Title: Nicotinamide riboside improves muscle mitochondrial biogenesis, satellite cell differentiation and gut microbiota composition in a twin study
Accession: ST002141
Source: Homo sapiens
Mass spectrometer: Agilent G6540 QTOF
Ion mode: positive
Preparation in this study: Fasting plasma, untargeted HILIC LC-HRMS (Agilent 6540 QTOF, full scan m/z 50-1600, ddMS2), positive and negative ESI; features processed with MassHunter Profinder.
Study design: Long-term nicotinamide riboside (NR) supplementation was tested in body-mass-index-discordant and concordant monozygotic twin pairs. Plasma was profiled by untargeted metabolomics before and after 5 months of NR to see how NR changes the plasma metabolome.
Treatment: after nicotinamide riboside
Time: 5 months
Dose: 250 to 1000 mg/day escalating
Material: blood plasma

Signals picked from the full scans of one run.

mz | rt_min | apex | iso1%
972.490 | 0.57 | 6.5e2 | -
511.273 | 0.58 | 1.9e3 | -
478.198 | 0.58 | 1.7e3 | -
239.150 | 0.58 | 1.1e3 | -
1116.575 | 0.58 | 9.1e2 | -
125.071 | 0.58 | 8.9e2 | -
59.060 | 0.58 | 8.5e2 | -
914.459 | 0.58 | 7.6e2 | -
346.132 | 0.58 | 7.1e2 | -
991.486 | 0.58 | 6.7e2 | -
480.214 | 0.58 | 6.6e2 | -
255.210 | 0.58 | 6.3e2 | -
532.296 | 0.59 | 1.5e3 | -
162.127 | 0.59 | 1.4e3 | -
155.117 | 0.59 | 8.8e2 | -
868.435 | 0.59 | 7.1e2 | -
900.449 | 0.59 | 5.7e2 | -
1418.707 | 0.59 | 5.5e2 | -
659.510 | 0.59 | 4.8e2 | -
582.247 | 0.60 | 2.2e3 | -
581.240 | 0.60 | 1.6e3 | -
158.119 | 0.60 | 1.3e3 | -
451.427 | 0.60 | 1.2e3 | -
183.111 | 0.60 | 1.1e3 | -
902.460 | 0.60 | 9.2e2 | -
322.284 | 0.60 | 8.9e2 | -
867.425 | 0.60 | 7.0e2 | -
905.458 | 0.60 | 6.7e2 | -
1216.600 | 0.60 | 5.0e2 | -
182.190 | 0.61 | 1.4e3 | -
181.095 | 0.61 | 8.8e2 | -
1102.540 | 0.61 | 8.1e2 | -
195.185 | 0.61 | 7.9e2 | -
176.142 | 0.61 | 7.0e2 | -
137.070 | 0.61 | 6.9e2 | -
998.495 | 0.61 | 6.6e2 | -
289.293 | 0.61 | 6.1e2 | -
372.273 | 0.61 | 5.1e2 | -
1128.555 | 0.61 | 4.9e2 | -
585.480 | 0.61 | 4.5e2 | -
